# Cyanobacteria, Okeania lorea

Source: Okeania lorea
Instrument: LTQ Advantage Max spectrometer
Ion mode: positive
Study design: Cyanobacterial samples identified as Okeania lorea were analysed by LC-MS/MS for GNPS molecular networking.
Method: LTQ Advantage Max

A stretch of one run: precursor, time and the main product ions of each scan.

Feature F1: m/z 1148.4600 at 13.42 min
1130.393 3 | 1129.365 3 | 1019.542 23 | 1018.500 100 | 1017.622 19 | 1001.577 5 | 1000.614 5 | 858.512 3 | 857.440 18 | 856.495 9 |
840.481 3 | 839.381 26 | 838.411 10 | 786.450 4 | 768.276 2 | 767.292 2

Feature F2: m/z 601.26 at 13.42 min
592.443 4 | 591.664 5 | 583.295 4 | 582.372 4 | 580.032 3 | 578.609 3 | 570.915 3 | 569.233 100 | 564.902 3 | 558.148 3 |
557.186 10 | 542.988 5 | 541.261 4 | 536.945 3 | 536.048 17 | 533.819 4 | 530.368 4 | 527.672 4 | 526.765 6 | 521.754 3 |
512.514 3 | 485.228 2 | 482.962 3

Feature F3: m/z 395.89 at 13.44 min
390.758 7 | 389.743 100 | 384.677 4 | 383.836 6 | 381.302 30 | 378.297 7 | 377.246 8 | 375.725 16 | 375.000 62 | 365.888 3 |
359.347 2 | 352.318 2 | 343.874 4 | 329.799 4 | 321.989 4 | 320.961 31 | 312.330 5 | 307.365 5 | 298.828 14 | 281.208 2 |
272.938 10 | 272.132 30 | 269.053 5 | 263.128 5 | 259.304 3 | 257.256 4 | 250.257 6 | 218.110 3

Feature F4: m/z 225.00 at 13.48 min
220.265 2 | 215.779 3 | 207.136 100 | 197.051 14 | 196.189 7 | 193.081 2 | 189.077 13 | 183.199 24 | 180.969 10 | 179.155 14 |
167.194 7 | 155.057 4 | 146.862 6 | 139.130 2 | 125.021 2 | 122.874 3 | 118.937 5 | 104.951 11 | 99.869 5 | 80.941 4 |
72.070 3

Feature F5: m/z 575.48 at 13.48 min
566.263 5 | 558.687 8 | 557.926 5 | 557.163 66 | 553.043 5 | 547.150 8 | 544.011 5 | 540.073 9 | 539.165 35 | 531.429 6 |
528.846 5 | 523.262 6 | 520.876 5 | 517.133 7 | 516.189 9 | 515.457 8 | 510.577 100 | 509.847 47 | 502.306 6 | 501.136 12 |
489.579 5 | 474.924 7 | 458.943 7 | 457.401 5 | 401.198 8 | 352.286 5 | 331.220 9 | 329.243 6

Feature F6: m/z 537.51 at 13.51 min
528.949 30 | 528.127 32 | 520.224 32 | 519.333 100 | 515.101 14 | 507.794 18 | 505.353 8 | 501.742 8 | 500.919 19 | 498.740 17 |
494.421 9 | 491.109 59 | 485.540 8 | 478.762 26 | 475.433 9 | 465.379 10 | 453.224 8 | 447.510 12 | 436.936 8 | 430.482 8 |
422.317 9 | 421.148 13 | 410.380 10 | 408.829 10 | 404.032 8 | 379.268 14 | 376.386 9 | 375.135 8

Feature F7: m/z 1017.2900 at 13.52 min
1000.542 100 | 999.287 43 | 982.274 13 | 981.348 8 | 980.538 4 | 973.407 5 | 971.036 3 | 956.617 5 | 898.685 2 | 880.557 3 |
856.226 2 | 848.803 3 | 838.472 35 | 821.410 9 | 820.287 20 | 810.569 4 | 792.706 4 | 783.300 7 | 767.288 15 | 750.667 3 |
749.335 15 | 739.592 4 | 604.320 2 | 588.398 10 | 533.523 4 | 527.243 10 | 491.043 5 | 473.655 5

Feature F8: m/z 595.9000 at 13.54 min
586.870 4 | 585.851 5 | 578.610 4 | 577.322 8 | 576.642 4 | 574.671 3 | 572.901 4 | 564.863 5 | 563.009 6 | 561.710 6 |
559.937 4 | 559.115 7 | 538.396 7 | 536.839 6 | 534.744 4 | 532.108 7 | 531.101 100 | 524.493 4 | 523.363 23 | 522.316 4 |
511.274 40 | 497.853 3 | 483.321 5 | 388.053 4 | 370.971 8 | 368.323 4 | 367.233 6 | 361.184 3

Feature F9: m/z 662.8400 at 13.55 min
647.099 26 | 645.569 48 | 644.430 82 | 634.050 100 | 633.269 34 | 632.093 26 | 630.683 38 | 627.200 42 | 618.200 25 | 617.298 30 |
616.210 22 | 605.467 44 | 604.503 29 | 603.667 56 | 602.206 52 | 599.095 34 | 598.253 46 | 589.669 25 | 584.408 21 | 582.554 31 |
577.831 38 | 551.514 23 | 546.977 44 | 546.125 23 | 527.648 25 | 483.485 24 | 394.348 21 | 291.006 59

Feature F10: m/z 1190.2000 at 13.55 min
1173.392 5 | 1172.323 22 | 1171.442 16 | 1154.699 5 | 1153.816 8 | 1152.818 11 | 1146.309 39 | 1133.241 5 | 1109.381 5 | 1108.383 6 |
1098.563 5 | 1061.599 100 | 1060.647 29 | 1059.751 9 | 1045.608 50 | 1044.466 12 | 1043.396 11 | 1042.214 8 | 1027.747 4 | 947.436 24 |
900.360 19 | 899.547 5 | 884.593 9 | 883.915 14 | 882.232 22 | 866.564 26 | 829.673 8 | 813.555 9

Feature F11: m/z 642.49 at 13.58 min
625.490 3 | 624.424 5 | 511.312 100 | 369.190 23 | 352.331 16 | 341.169 3 | 274.244 16 | 256.122 9

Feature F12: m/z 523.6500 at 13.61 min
515.491 5 | 514.836 70 | 514.200 100 | 509.373 5 | 506.370 4 | 505.535 17 | 501.594 37 | 500.586 16 | 492.546 4 | 491.650 5 |
487.054 5 | 478.743 6 | 477.220 9 | 465.174 4 | 463.306 4 | 442.884 14 | 435.336 5 | 434.273 91 | 425.439 16 | 424.746 36 |
410.795 4 | 407.305 17 | 398.884 11 | 398.162 40 | 389.245 15 | 250.987 13 | 181.193 5 | 180.141 25

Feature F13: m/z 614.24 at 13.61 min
606.088 4 | 605.160 27 | 597.386 4 | 596.185 27 | 595.219 8 | 592.920 9 | 592.088 15 | 583.717 7 | 581.566 3 | 578.746 5 |
567.465 3 | 551.265 9 | 550.013 89 | 549.357 100 | 542.219 4 | 541.416 6 | 540.603 19 | 535.641 6 | 534.827 3 | 527.771 4 |
517.052 3 | 513.219 14 | 511.602 6 | 498.200 3 | 497.185 4 | 496.440 3 | 469.128 8 | 353.240 3

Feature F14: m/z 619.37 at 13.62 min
610.496 22 | 602.192 12 | 601.318 23 | 600.697 23 | 599.399 23 | 597.216 21 | 596.465 19 | 589.828 11 | 586.875 8 | 583.071 26 |
575.534 11 | 573.196 11 | 565.509 11 | 561.408 16 | 560.609 9 | 559.389 10 | 555.821 9 | 554.264 25 | 550.206 11 | 546.011 9 |
525.456 9 | 523.175 19 | 522.210 100 | 502.595 11 | 500.953 10 | 400.817 11 | 395.194 12 | 291.091 8

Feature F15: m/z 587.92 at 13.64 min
579.080 4 | 578.221 9 | 570.424 11 | 569.257 14 | 559.268 3 | 556.699 9 | 555.761 22 | 554.969 12 | 552.481 6 | 551.867 5 |
551.213 11 | 541.873 5 | 540.911 5 | 530.404 3 | 529.449 4 | 528.611 4 | 526.654 4 | 523.451 100 | 522.388 41 | 519.082 4 |
514.437 51 | 505.255 3 | 501.532 3 | 490.397 4 | 471.041 9 | 469.061 7 | 355.288 4 | 349.361 4

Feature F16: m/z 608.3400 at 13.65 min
599.509 4 | 598.855 5 | 586.135 3 | 543.685 100 | 542.923 10 | 535.479 6 | 534.702 7 | 529.207 4 | 462.869 9

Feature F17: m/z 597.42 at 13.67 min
587.721 3 | 579.405 4 | 578.211 3 | 565.144 8 | 561.035 3 | 533.781 3 | 532.811 14 | 532.135 100 | 531.212 4 | 524.129 20 |
479.045 5

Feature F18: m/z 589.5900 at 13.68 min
580.642 14 | 572.906 17 | 571.425 53 | 569.476 13 | 567.884 20 | 558.120 12 | 557.106 50 | 553.429 53 | 552.573 15 | 551.387 15 |
546.774 13 | 543.016 22 | 531.659 22 | 531.010 11 | 524.771 100 | 523.842 17 | 521.128 12 | 517.040 14 | 515.485 59 | 501.746 12 |
491.507 15 | 472.931 21 | 472.042 11 | 471.073 15 | 356.305 14 | 355.030 15 | 353.387 14 | 244.228 44

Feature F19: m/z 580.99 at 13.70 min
563.378 5 | 562.286 3 | 549.530 7 | 548.545 3 | 544.778 4 | 523.279 42 | 516.311 100 | 514.473 2 | 491.459 2

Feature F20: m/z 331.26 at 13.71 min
314.372 4 | 313.105 100 | 309.867 10 | 303.082 5 | 301.234 4 | 293.222 7 | 292.255 7 | 289.184 7 | 282.030 4 | 276.712 4 |
274.954 8 | 273.216 13 | 270.987 5 | 268.944 5 | 254.892 12 | 253.090 6 | 247.155 19 | 242.906 4 | 241.055 5 | 232.958 4 |
222.968 3 | 219.113 3 | 207.121 9 | 194.962 8 | 192.013 4 | 189.219 4 | 145.175 4 | 135.069 3

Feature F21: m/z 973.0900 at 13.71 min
955.320 65 | 954.527 65 | 952.465 21 | 942.208 28 | 941.513 32 | 937.354 100 | 934.234 22 | 927.105 38 | 918.972 30 | 914.588 38 |
897.897 95 | 897.114 36 | 893.380 35 | 879.540 17 | 873.567 20 | 855.214 41 | 853.063 23 | 840.669 38 | 839.246 20 | 700.546 20 |
699.394 30 | 695.452 29 | 689.564 26 | 658.086 45 | 647.500 27 | 614.679 63 | 561.371 19 | 542.933 19

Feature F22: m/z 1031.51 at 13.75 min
1014.495 100 | 1013.339 52 | 996.596 7 | 995.836 7 | 987.505 8 | 970.628 5 | 870.352 4 | 852.437 40 | 835.409 6 | 834.322 18 |
806.244 3 | 781.297 21 | 769.425 4 | 767.349 3 | 763.442 14 | 737.442 3 | 656.521 3 | 605.289 6 | 588.388 3 | 555.476 3 |
541.330 8 | 474.310 3 | 473.233 3 | 427.214 2

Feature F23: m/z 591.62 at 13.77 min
529.471 3 | 527.963 26 | 527.251 100 | 513.539 7 | 447.025 10

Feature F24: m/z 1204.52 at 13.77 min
1187.078 3 | 1186.385 7 | 1159.533 2 | 1139.614 3 | 1075.663 100 | 1075.009 20 | 1058.266 2 | 914.449 26 | 896.474 12 | 813.356 3 |
795.541 3

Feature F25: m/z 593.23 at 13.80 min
583.952 3 | 561.636 5 | 560.766 6 | 530.013 3 | 528.548 56 | 527.685 100 | 514.266 5 | 447.918 3 | 447.094 7

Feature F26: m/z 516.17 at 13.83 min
507.347 100 | 506.457 12 | 502.356 5 | 499.455 3 | 498.821 8 | 498.167 4 | 494.989 5 | 494.154 15 | 493.492 6 | 485.425 2 |
480.531 4 | 471.873 3 | 458.960 2 | 428.696 4 | 427.975 4 | 427.271 23 | 417.716 28 | 400.780 6 | 400.051 4 | 391.174 28 |
382.364 5 | 251.105 10 | 180.149 16

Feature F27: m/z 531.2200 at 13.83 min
522.377 71 | 521.464 90 | 517.195 15 | 514.536 17 | 513.474 42 | 512.804 71 | 511.130 14 | 503.371 29 | 501.446 14 | 499.514 15 |
498.752 31 | 494.954 27 | 493.239 20 | 485.232 22 | 480.748 12 | 473.125 24 | 471.106 100 | 456.473 12 | 441.667 45 | 440.953 31 |
438.253 20 | 432.351 17 | 428.135 18 | 427.310 12 | 415.401 19 | 412.765 14 | 387.261 26 | 375.045 18

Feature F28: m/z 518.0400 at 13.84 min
511.207 10 | 509.486 3 | 508.459 78 | 507.723 4 | 505.353 5 | 503.282 9 | 499.661 5 | 495.197 7 | 494.387 4 | 485.315 8 |
481.033 4 | 460.073 5 | 459.211 5 | 436.776 49 | 428.357 14 | 427.524 100 | 418.678 9 | 408.068 4 | 399.271 5 | 394.323 9 |
391.919 7 | 369.240 16 | 362.220 5 | 251.174 4 | 237.078 12 | 223.194 7 | 219.146 3 | 179.930 12

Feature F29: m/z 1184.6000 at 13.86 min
1167.732 3 | 1166.644 11 | 1165.682 26 | 1141.682 3 | 1140.715 15 | 1139.555 52 | 1121.640 26 | 1120.681 60 | 1070.700 5 | 1058.731 9 |
1057.659 37 | 1056.620 100 | 1055.727 27 | 1040.629 3 | 1024.571 5 | 1012.592 3 | 954.680 4 | 938.663 4 | 880.635 5 | 866.560 7 |
865.499 8 | 822.533 4 | 679.505 16 | 678.447 11 | 643.692 3 | 552.559 3 | 551.605 4 | 527.395 4

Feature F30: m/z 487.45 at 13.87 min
487.453 28 | 472.408 22 | 470.313 11 | 469.400 100 | 451.047 43 | 449.207 8 | 444.403 16 | 443.722 21 | 442.278 16 | 441.377 14 |
431.487 9 | 429.190 11 | 427.190 10 | 409.417 9 | 407.345 25 | 405.047 14 | 403.146 10 | 397.480 10 | 392.776 9 | 383.329 10 |
371.317 33 | 366.829 14 | 360.238 25 | 351.418 9 | 346.939 11 | 326.721 13 | 259.159 9 | 201.216 8

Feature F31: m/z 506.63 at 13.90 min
497.675 100 | 488.594 6 | 485.399 4 | 470.987 2 | 449.354 14 | 447.337 4 | 399.989 4 | 320.293 2 | 279.344 8

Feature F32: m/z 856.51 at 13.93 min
839.603 7 | 838.394 14 | 837.253 2 | 823.553 2 | 820.376 4 | 781.413 28 | 763.427 23 | 626.430 4 | 511.306 100 | 488.137 12 |
470.428 26 | 396.291 4 | 395.280 2 | 369.031 28 | 352.198 14 | 350.168 3 | 341.149 7

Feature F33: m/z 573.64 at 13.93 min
564.265 40 | 556.259 86 | 555.286 88 | 551.943 18 | 550.957 14 | 545.044 30 | 542.648 58 | 541.898 30 | 540.826 20 | 538.071 14 |
537.100 100 | 529.386 34 | 527.023 68 | 516.313 17 | 513.146 30 | 511.975 17 | 509.129 54 | 503.181 19 | 500.091 50 | 493.519 13 |
462.064 24 | 457.321 14 | 446.826 16 | 444.481 21 | 441.124 18 | 439.889 20 | 363.417 17 | 334.136 13

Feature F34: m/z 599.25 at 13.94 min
590.835 21 | 590.046 14 | 581.355 6 | 577.854 22 | 569.088 7 | 562.947 7 | 561.979 4 | 555.438 4 | 552.947 4 | 544.365 3 |
543.406 4 | 542.493 17 | 541.467 100 | 540.686 7 | 536.456 8 | 535.293 26 | 534.484 48 | 533.557 17 | 527.415 11 | 526.420 18 |
525.359 4 | 520.331 8 | 517.577 8 | 513.351 4 | 499.245 8 | 461.399 4 | 460.747 9 | 455.083 3

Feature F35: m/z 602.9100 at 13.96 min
593.890 15 | 593.010 54 | 587.214 6 | 585.233 24 | 584.505 32 | 583.669 19 | 582.481 4 | 575.447 4 | 571.883 26 | 569.801 23 |
566.885 7 | 566.143 8 | 564.808 4 | 563.646 4 | 562.622 5 | 556.892 8 | 555.366 4 | 549.540 4 | 540.463 6 | 539.731 4 |
538.233 79 | 537.325 20 | 534.294 8 | 530.999 8 | 530.259 100 | 523.899 4 | 509.566 4 | 485.375 20

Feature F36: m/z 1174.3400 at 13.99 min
1156.557 4 | 1059.510 4 | 1045.412 100 | 1028.416 4 | 1027.387 6 | 884.351 21 | 866.444 27 | 813.389 4 | 795.444 3

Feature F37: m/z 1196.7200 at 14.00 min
1179.633 13 | 1178.578 17 | 1153.625 21 | 1152.679 40 | 1070.646 45 | 1069.610 100 | 1053.694 3 | 1052.665 2 | 1051.555 2 | 1038.691 3 |
1037.665 5 | 1025.653 5 | 967.626 5 | 952.648 3 | 951.700 5 | 906.479 3 | 880.617 4 | 879.608 16 | 878.603 6 | 835.533 3 |
807.482 2 | 739.414 2 | 693.499 5 | 692.400 20 | 642.472 4 | 624.525 3 | 565.340 7 | 527.373 4

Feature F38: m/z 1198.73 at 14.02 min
1180.660 11 | 1179.584 25 | 1155.704 4 | 1154.642 18 | 1153.704 42 | 1153.024 7 | 1072.704 8 | 1071.661 35 | 1070.639 100 | 1069.775 25 |
1054.633 3 | 1038.615 6 | 1026.710 5 | 968.579 3 | 952.690 5 | 881.635 3 | 880.624 15 | 879.601 9 | 878.555 3 | 836.499 3 |
693.440 19 | 692.424 13 | 643.506 3 | 642.517 3 | 566.450 4 | 565.456 6 | 528.511 4 | 527.351 4

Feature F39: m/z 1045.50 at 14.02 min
1028.495 100 | 1027.452 59 | 1010.501 7 | 1009.686 6 | 1001.561 11 | 984.486 4 | 884.551 5 | 866.402 40 | 849.599 5 | 848.424 24 |
831.571 2 | 820.562 3 | 795.442 24 | 783.326 8 | 778.504 2 | 777.370 13 | 670.465 4 | 605.247 9 | 588.439 5 | 555.327 15 |
491.138 3 | 473.317 4 | 441.266 4

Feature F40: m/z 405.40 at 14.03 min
400.118 3 | 399.098 100 | 393.048 10 | 391.339 3 | 385.666 3 | 357.390 2 | 311.787 17 | 307.894 3 | 306.983 2 | 298.869 14 |
280.807 7 | 280.023 4 | 270.786 6 | 263.241 4 | 258.950 5 | 258.046 8 | 250.723 2 | 250.065 6 | 246.171 3

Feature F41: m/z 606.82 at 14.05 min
597.977 80 | 589.251 5 | 588.323 2 | 584.992 100 | 576.140 26 | 567.290 10 | 549.135 2 | 543.385 20 | 542.355 8 | 541.577 7 |
500.194 6 | 499.202 42 | 495.050 2 | 487.317 3 | 460.878 2 | 441.118 3 | 378.655 4 | 358.176 2

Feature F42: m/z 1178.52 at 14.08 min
1160.453 3 | 1159.491 6 | 1049.600 7 | 1048.520 100 | 1047.611 41 | 1046.387 9 | 1031.468 3 | 1030.385 5 | 887.399 15 | 886.471 13 |
885.455 6 | 869.464 20 | 868.475 13 | 867.513 6 | 816.484 3 | 815.446 3

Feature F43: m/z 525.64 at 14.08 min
515.927 100 | 510.861 3 | 507.542 5 | 506.898 2 | 502.877 12 | 501.985 11 | 494.344 2 | 436.285 2 | 435.304 60 | 426.457 5 |
408.999 3 | 399.942 3 | 399.231 10 | 252.151 3 | 251.168 2 | 180.180 5

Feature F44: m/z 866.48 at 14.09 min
849.432 73 | 848.376 95 | 838.731 3 | 838.124 4 | 837.307 4 | 834.672 2 | 823.464 4 | 822.562 7 | 821.437 8 | 820.609 8 |
805.610 3 | 804.727 3 | 795.487 100 | 781.378 2 | 778.329 7 | 777.400 30 | 712.360 8 | 694.290 4 | 679.390 5 | 670.486 2 |
654.537 3 | 559.336 3 | 555.372 35 | 541.421 5 | 484.252 2 | 441.317 10 | 440.705 2 | 311.827 4

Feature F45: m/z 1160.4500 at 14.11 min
1142.367 5 | 1031.481 100 | 1014.480 24 | 1013.446 20 | 870.428 16 | 853.456 20 | 852.386 18 | 835.446 5 | 834.450 2 | 799.343 3 |
781.353 3

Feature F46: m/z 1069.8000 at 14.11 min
1052.651 30 | 1051.565 59 | 1026.622 56 | 1025.595 100 | 969.570 10 | 952.651 6 | 951.642 13 | 880.582 18 | 879.484 41 | 779.395 9 |
751.496 31 | 739.470 13 | 735.519 5 | 708.548 6 | 707.507 6 | 680.487 7 | 664.492 14 | 642.496 17 | 625.563 6 | 624.492 16 |
566.446 9 | 565.448 47 | 528.337 8 | 527.308 39 | 509.466 7 | 483.430 12 | 465.307 6 | 384.221 7

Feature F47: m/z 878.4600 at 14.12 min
862.668 11 | 861.518 69 | 860.544 27 | 859.437 7 | 835.563 100 | 834.276 19 | 817.648 8 | 815.429 6 | 791.276 7 | 756.673 6 |
752.413 14 | 751.363 58 | 739.532 14 | 719.822 6 | 692.293 21 | 642.596 32 | 624.537 13 | 598.497 7 | 589.014 7 | 561.575 21 |
543.447 10 | 527.928 11 | 527.303 37 | 509.297 14 | 485.152 9 | 483.457 21 | 384.390 20 | 313.230 9

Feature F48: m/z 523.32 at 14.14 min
514.559 41 | 509.526 3 | 505.726 4 | 500.608 3 | 492.533 2 | 433.882 100 | 424.991 12 | 398.333 17 | 389.095 3 | 251.150 4 |
180.001 9

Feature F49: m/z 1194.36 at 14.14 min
1175.404 15 | 1168.077 24 | 1149.921 23 | 1076.294 16 | 1057.751 13 | 1045.722 28 | 1023.224 19 | 949.389 7 | 923.567 20 | 895.991 26 |
866.907 23 | 866.245 15 | 834.643 10 | 794.968 4 | 752.536 3 | 711.293 9 | 708.505 8 | 653.671 3 | 606.975 100 | 593.245 8 |
499.238 23 | 495.753 25 | 472.928 4

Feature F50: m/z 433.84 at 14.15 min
425.310 18 | 415.952 4 | 415.214 4 | 411.912 3 | 398.964 10 | 398.115 100 | 391.065 7 | 389.960 11 | 389.239 72 | 380.424 5 |
373.265 5 | 356.701 5 | 335.995 3 | 326.926 2 | 312.166 17 | 294.263 9 | 220.239 2 | 205.022 5

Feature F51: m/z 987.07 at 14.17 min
970.767 29 | 969.726 6 | 969.057 9 | 968.148 38 | 958.498 37 | 943.505 100 | 928.684 31 | 926.580 61 | 925.520 37 | 858.370 45 |
843.505 21 | 825.324 54 | 797.792 16 | 790.557 9 | 788.596 5 | 782.343 25 | 736.809 24 | 722.469 17 | 703.667 49 | 627.297 62 |
557.597 29 | 521.397 10 | 447.431 23 | 378.131 30 | 369.399 21 | 346.256 31
